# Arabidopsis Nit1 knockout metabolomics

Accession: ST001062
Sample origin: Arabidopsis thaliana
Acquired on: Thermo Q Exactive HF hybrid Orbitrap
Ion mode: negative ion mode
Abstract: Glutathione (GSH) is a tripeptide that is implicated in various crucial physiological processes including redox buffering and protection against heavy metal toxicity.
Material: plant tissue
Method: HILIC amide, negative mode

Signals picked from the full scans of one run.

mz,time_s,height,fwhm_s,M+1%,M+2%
316.068,521,9.5e5,2,-,-
175.024,521,7.7e5,14,-,-
283.049,521,7.6e5,4,-,-
87.007,521,7.5e5,6,-,-
301.020,521,7.2e5,4,-,-
202.035,521,5.7e5,7,-,-
353.037,521,5.5e5,4,-,-
183.970,521,5.1e5,3,-,-
209.012,521,5.0e5,6,-,-
88.987,521,4.8e5,3,-,-
245.971,521,4.8e5,2,-,-
194.049,521,4.3e5,8,-,-
99.008,521,3.9e5,3,-,-
174.076,521,3.8e5,2,-,-
286.974,521,3.8e5,3,-,-
218.067,521,3.5e5,4,-,-
232.931,521,3.3e5,7,-,-
325.114,521,3.2e5,3,-,-
114.055,521,3.1e5,2,-,-
265.057,521,2.9e5,6,-,-
96.044,521,2.8e5,6,-,-
291.036,521,2.6e5,2,-,-
273.025,521,2.4e5,1,-,-
219.051,521,2.4e5,3,-,-
103.002,521,2.4e5,3,-,-
265.039,521,2.3e5,3,-,-
85.028,521,2.3e5,5,-,-
251.041,522,1.7e6,9,-,-
275.041,522,1.5e6,6,9,-
321.142,522,9.9e5,2,-,-
231.023,522,7.0e5,4,-,-
132.986,522,4.2e5,5,-,-
319.031,522,4.0e5,6,-,-
255.054,522,2.9e5,5,-,-
233.030,522,2.9e5,6,-,-
236.077,522,2.9e5,3,-,-
133.021,522,2.8e5,5,-,-
232.046,522,2.4e5,5,-,-
227.115,522,1.3e6,3,10,-
343.124,522,7.7e5,3,-,-
272.066,522,4.7e5,3,-,-
286.105,522,4.0e5,2,-,-
219.098,522,3.9e5,3,-,-
359.098,522,2.4e5,2,-,-
306.142,522,2.3e5,3,-,-
371.166,523,6.4e5,3,-,-
237.084,523,3.4e6,3,6,-
278.052,523,1.5e6,4,13,-
248.078,523,1.3e6,3,10,-
242.052,523,9.5e5,4,-,-
259.066,523,9.3e5,3,-,-
516.205,523,8.2e5,3,-,-
146.965,523,6.8e5,2,-,-
71.012,523,6.6e5,5,-,-
133.008,523,3.4e5,4,-,-
263.060,523,3.3e5,7,-,-
192.023,523,3.1e5,6,-,-
290.111,523,2.6e5,3,-,-
91.002,524,1.9e6,7,-,-
267.072,524,1.4e6,3,9,-
389.145,524,4.5e5,3,-,-
254.015,524,2.6e5,6,-,-
556.165,525,1.3e6,2,19,-
89.023,525,6.7e5,3,-,-
161.045,525,5.5e5,13,-,-
112.984,525,5.5e5,7,-,-
162.076,525,4.7e5,3,-,-
451.087,525,2.6e5,2,-,-
299.026,525,7.5e5,3,-,-
429.105,525,4.3e5,2,-,-
507.157,525,4.0e5,3,12,-
477.113,525,3.6e5,3,16,-
248.922,525,2.3e5,4,-,-
91.002,526,1.9e6,4,-,-
146.965,528,2.2e6,3,-,-
101.023,528,1.6e6,4,7,-
113.034,528,1.2e6,2,-,-
219.098,528,1.1e6,3,7,-
88.039,528,2.3e5,11,-,-
104.034,528,2.2e6,3,9,-
269.088,529,3.6e6,2,10,-
306.077,529,2.9e6,3,12,4
483.105,529,2.2e6,3,20,13
89.023,529,1.8e6,4,4,-
101.023,529,1.5e6,2,8,-
267.072,529,1.1e6,3,11,-
401.142,529,4.5e5,3,21,-
435.136,529,4.1e5,3,16,-
305.065,529,3.6e5,3,-,-
251.077,529,3.2e5,3,-,-
473.163,529,2.7e5,3,-,-
163.060,529,3.7e6,5,6,1
387.115,529,3.2e6,4,14,3
193.035,529,1.5e6,4,-,-
129.018,529,1.2e6,4,-,-
341.109,529,1.0e6,3,13,-
112.984,529,1.0e6,4,-,-
188.056,529,9.8e5,5,-,-
118.050,529,8.2e5,5,6,-
105.018,529,8.1e5,4,-,-
119.034,529,7.7e5,4,-,-
158.045,529,6.4e5,4,-,-
114.018,529,5.6e5,4,-,-
113.023,529,5.3e5,3,-,-
75.007,529,4.6e5,4,-,-
129.975,529,3.6e5,6,-,-
278.088,529,3.5e5,3,10,-
266.071,529,3.2e5,4,-,-
377.086,529,3.0e5,3,-,-
143.034,529,2.9e5,4,-,-
154.998,529,2.8e5,6,-,-
223.046,529,2.7e5,4,-,-
196.009,529,2.4e5,8,-,-
326.132,530,2.5e5,8,-,-
171.006,530,2.4e6,4,4,-
100.039,530,8.0e5,4,-,-
160.061,530,6.6e5,3,5,-
216.023,530,3.8e5,7,-,-
448.224,530,2.6e5,7,-,-
98.024,530,2.3e5,4,-,-
224.077,531,2.1e6,3,10,-
112.985,531,7.5e5,3,-,-
104.034,532,1.5e6,9,-,-
201.135,532,1.2e6,3,7,-
228.036,532,6.5e5,7,-,-
224.068,532,3.8e5,3,-,-
206.067,532,2.9e5,6,-,-
175.072,532,2.3e5,3,-,-
291.047,532,6.5e5,6,10,-
358.158,532,4.3e5,7,15,-
212.041,532,2.8e5,7,-,-
146.965,534,2.8e6,7,-,-
346.056,534,1.1e6,5,15,2
317.055,535,3.0e6,2,11,3
217.991,535,1.5e6,7,5,-
239.077,535,9.8e5,12,-,-
250.018,535,9.2e5,5,7,-
254.015,535,3.9e5,3,6,-
167.996,535,2.4e5,2,-,-
406.121,535,2.7e6,2,14,4
299.100,535,1.3e6,3,13,-
164.056,535,5.7e5,3,6,-
343.125,535,4.0e5,3,15,-
477.147,535,3.0e5,2,-,-
389.130,535,2.7e5,3,22,-
133.007,535,2.5e5,2,-,-
509.173,535,2.5e5,2,-,-
133.007,536,2.8e5,11,-,-
132.985,536,2.8e5,8,-,-
243.018,536,1.3e6,5,5,3
217.083,536,5.6e5,3,9,-
133.040,536,2.9e5,3,-,-
469.089,536,2.7e5,3,32,-
330.068,537,4.5e5,3,-,-
635.143,537,2.3e5,3,-,-
168.980,537,5.4e5,9,-,-
328.059,537,4.0e5,4,-,-
78.958,538,4.5e5,5,-,-
166.974,538,1.2e6,5,6,-
135.017,538,4.0e5,14,-,-
249.055,538,2.6e5,3,-,-
146.965,539,1.0e6,2,-,-
133.015,539,5.1e5,1,-,-
250.018,539,2.6e5,3,-,-
91.002,539,1.9e6,7,-,-
323.029,539,1.2e6,4,11,3
229.083,539,2.7e5,3,-,-
133.040,539,2.4e5,2,-,-
229.012,540,3.5e5,8,-,-
566.115,540,2.7e5,3,19,-
485.164,541,3.9e6,2,22,4
224.067,541,1.4e6,3,9,-
231.931,541,9.8e5,14,-,-
507.146,541,9.3e5,2,20,-
113.034,541,8.1e5,3,-,-
264.060,541,5.6e5,4,10,-
480.148,541,3.2e5,3,20,-
60.519,541,3.1e5,3,-,-
410.061,541,2.9e5,2,-,-
243.075,541,2.8e5,3,-,-
187.941,541,2.7e5,15,-,-
327.056,542,4.0e5,4,-,-
550.201,542,2.8e5,3,19,-
438.137,542,2.5e5,3,8,-
529.128,542,2.3e5,3,23,-
164.056,543,3.3e5,3,-,-
276.073,543,2.9e5,3,15,-
91.002,543,1.8e6,5,-,-
370.110,543,6.1e5,3,-,-
217.991,543,3.6e5,2,-,-
280.028,543,2.4e5,2,-,-
250.018,543,2.3e5,2,-,-
133.019,543,2.3e5,7,-,-
91.058,544,6.6e5,1,-,-
114.018,544,4.6e5,2,9,-
353.036,544,3.5e5,10,-,-
241.046,544,3.5e5,8,-,-
203.067,544,3.3e5,9,-,-
391.110,544,3.2e5,5,-,-
297.083,544,2.8e5,10,-,-
433.120,544,2.4e5,7,-,-
225.004,544,2.4e5,9,-,-
207.014,545,3.9e6,3,8,3
305.045,545,2.6e6,9,10,5
91.058,545,1.2e6,3,-,-
251.041,545,1.1e6,7,9,11
134.042,545,1.1e6,2,-,-
275.041,545,8.8e5,4,11,-
193.035,545,8.8e5,11,6,-
87.007,545,7.3e5,4,-,-
290.069,545,6.0e5,3,-,-
163.024,545,5.9e5,10,-,-
232.046,545,4.9e5,4,-,-
75.007,545,4.8e5,4,-,-
177.040,545,4.7e5,12,-,-
217.083,545,4.4e5,4,-,-
209.030,545,4.0e5,5,-,-
385.045,545,3.9e5,2,-,-
223.046,545,3.9e5,4,-,-
319.031,545,3.8e5,4,-,-
301.020,545,3.8e5,3,13,-
415.055,545,2.8e5,2,-,-
118.997,545,2.7e5,5,-,-
161.056,545,2.4e5,3,-,-
261.073,545,2.4e5,2,-,-
317.015,545,2.3e5,3,-,-
307.115,545,3.7e6,4,13,3
287.050,545,2.2e6,3,10,-
278.052,545,7.9e5,4,-,-
133.026,545,5.6e5,3,-,-
303.024,545,4.1e5,3,-,-
335.026,545,4.1e5,3,-,-
100.932,545,4.0e5,16,-,-
218.012,545,3.9e5,4,-,-
266.088,545,3.5e5,4,-,-
111.008,545,3.0e5,5,-,-
235.046,545,3.0e5,5,-,-
231.955,545,2.5e5,2,-,-
202.035,545,2.3e5,4,-,-
91.002,546,1.9e6,3,-,-
293.099,546,1.1e6,4,11,-
133.016,546,3.7e5,3,-,-
133.042,546,2.5e5,4,-,-
128.034,547,1.8e6,9,-,-
217.007,547,8.0e5,4,-,-
187.119,547,3.1e6,3,8,-
245.054,547,4.1e5,2,-,-
315.097,547,2.6e5,3,-,-
91.002,548,1.9e6,2,-,-
203.019,548,1.6e6,2,-,-
168.042,548,2.3e6,3,-,-
405.092,548,5.6e5,4,-,-
230.007,548,5.5e5,2,-,-
250.093,548,3.4e5,2,-,-
335.039,548,3.3e5,1,-,-
272.993,548,2.6e5,1,-,-
91.002,549,1.9e6,4,-,-
166.974,549,5.2e5,4,-,-
378.013,549,4.7e5,10,-,-
573.967,549,4.0e5,9,-,-
439.086,549,4.0e5,2,-,-
176.925,549,3.7e5,2,-,-
280.036,549,1.1e6,6,-,-
475.990,549,1.0e6,10,-,-
233.151,549,9.3e5,3,8,-
481.076,549,2.4e5,3,-,-
194.994,549,9.0e5,7,-,-
285.122,549,3.9e5,3,-,-
383.099,549,2.4e5,2,-,-
177.939,549,2.3e5,6,-,-
178.939,550,1.4e6,7,-,-
142.974,550,7.9e5,6,-,-
390.901,551,1.5e6,8,-,-
488.878,551,2.9e5,7,-,-
96.706,551,2.7e5,4,-,-
97.232,551,2.4e5,3,-,-
158.924,551,1.6e6,7,-,-
182.012,551,1.6e6,2,-,-
414.846,551,4.8e5,7,-,-
73.231,551,2.9e5,8,-,-
80.962,551,2.6e5,6,-,-
95.812,551,2.3e5,4,-,-
172.061,552,1.8e6,3,-,-
140.011,552,4.0e5,10,-,-
512.823,552,3.4e5,4,-,-
164.956,552,2.9e5,9,-,-
513.123,552,8.2e5,3,19,-
461.152,552,3.6e5,2,-,-
96.986,553,1.3e6,4,-,-
216.928,553,5.7e5,14,-,-
254.070,553,3.2e5,2,-,-
473.151,553,7.7e5,2,-,-
391.076,553,5.6e5,10,-,-
104.034,553,5.3e5,18,-,-
176.893,553,3.6e5,4,-,-
176.019,553,2.2e5,5,-,-
174.937,554,5.5e5,3,-,-
194.899,555,5.0e5,5,-,-
96.959,555,3.7e6,4,-,-
412.883,555,9.6e5,8,-,-
314.906,556,1.3e6,9,-,-
301.020,556,6.0e5,9,-,-
406.076,556,5.2e5,6,13,-
330.879,556,2.6e5,7,-,-
364.065,556,2.5e5,9,-,-
159.964,556,9.1e5,10,-,-
91.002,556,2.0e6,4,3,-
140.982,557,8.3e5,3,-,-
196.894,557,6.5e5,8,-,-
398.026,557,6.4e5,3,9,-
293.028,557,3.0e5,10,-,-
335.039,557,2.5e5,7,-,-
128.034,557,2.0e6,9,-,-
293.045,557,1.2e6,2,14,-
300.049,557,9.4e5,5,8,-
308.099,557,7.9e5,8,16,-
276.988,558,5.8e5,4,-,-
263.017,558,3.2e5,11,-,-
553.968,558,2.7e5,4,-,-
455.991,558,4.7e5,4,9,-
301.044,558,3.3e5,2,-,-
252.039,559,1.1e6,4,7,-
203.067,559,8.2e5,3,-,-
275.089,559,2.9e5,3,8,-
88.987,559,2.3e5,7,-,-
369.085,560,2.4e5,5,-,-
101.023,561,7.8e5,3,-,-
91.002,561,1.9e6,2,-,-
439.086,562,4.0e6,2,15,-
387.115,562,3.8e6,2,14,4
341.109,562,2.3e6,2,15,-
305.045,562,2.0e6,6,-,-
101.023,562,9.7e5,6,-,-
237.061,562,9.5e5,12,-,-
154.974,562,8.5e5,2,-,-
275.041,562,7.8e5,4,12,-
231.932,562,7.5e5,6,-,-
209.030,562,4.2e5,6,-,-
319.031,562,3.6e5,4,-,-
235.046,562,2.9e5,7,-,-
273.025,562,2.8e5,7,-,-
232.046,562,2.7e5,6,-,-
115.002,562,1.6e6,6,-,-
134.016,562,9.5e5,10,-,-
91.002,563,2.0e6,4,-,-
217.057,563,4.3e5,2,-,-
507.157,563,3.4e5,1,-,-
496.179,563,5.0e5,2,-,-
515.221,563,3.0e5,2,-,-
175.919,564,3.3e5,4,-,-
328.174,564,3.3e5,3,-,-
232.167,564,3.2e5,3,-,-
71.012,564,3.2e5,7,-,-
170.354,564,3.0e5,4,-,-
172.478,564,2.7e5,3,-,-
173.732,564,2.6e5,2,-,-
278.172,564,2.4e5,3,-,-
393.222,564,3.3e6,2,13,-
179.055,564,3.1e6,4,9,-
567.334,564,2.8e6,3,26,-
271.081,564,2.5e6,4,5,-
236.100,564,2.4e6,4,11,-
209.066,564,1.7e6,4,9,-
695.441,564,1.4e6,3,36,-
163.060,564,1.2e6,4,-,-
154.998,564,5.5e5,4,-,-
105.018,564,5.4e5,4,-,-
175.024,564,5.0e5,3,-,-
241.092,564,3.9e5,8,-,-
193.035,564,2.8e5,6,-,-
132.079,564,2.6e5,3,-,-
307.115,564,2.6e5,3,-,-
241.035,564,2.3e5,5,-,-
584.324,564,1.2e6,5,26,-
445.193,564,7.6e5,4,-,-
88.039,564,5.3e5,6,-,-
145.061,564,3.9e5,6,-,-
129.018,564,3.3e5,10,-,-
266.088,564,3.3e5,4,-,-
170.356,564,2.6e5,2,-,-
410.212,565,1.1e6,3,-,-
135.048,565,1.0e6,6,-,-
253.057,565,6.5e5,4,-,-
188.056,565,4.2e5,4,-,-
133.032,565,4.0e5,5,-,-
87.007,565,3.2e5,27,-,-
369.198,565,2.9e5,5,-,-
356.171,565,2.5e5,4,-,-
146.045,565,3.6e5,21,-,-
146.965,566,9.0e5,2,-,-
619.305,566,7.1e5,5,-,-
355.089,567,3.0e5,2,-,-
91.002,567,2.0e6,4,-,-
241.012,567,1.2e6,2,7,-
566.158,568,2.8e6,2,21,6
549.168,568,1.9e6,2,18,-
601.140,568,5.8e5,3,18,-
677.275,568,2.9e5,2,29,-
503.162,568,2.7e5,2,-,-
669.211,568,2.5e5,2,-,-
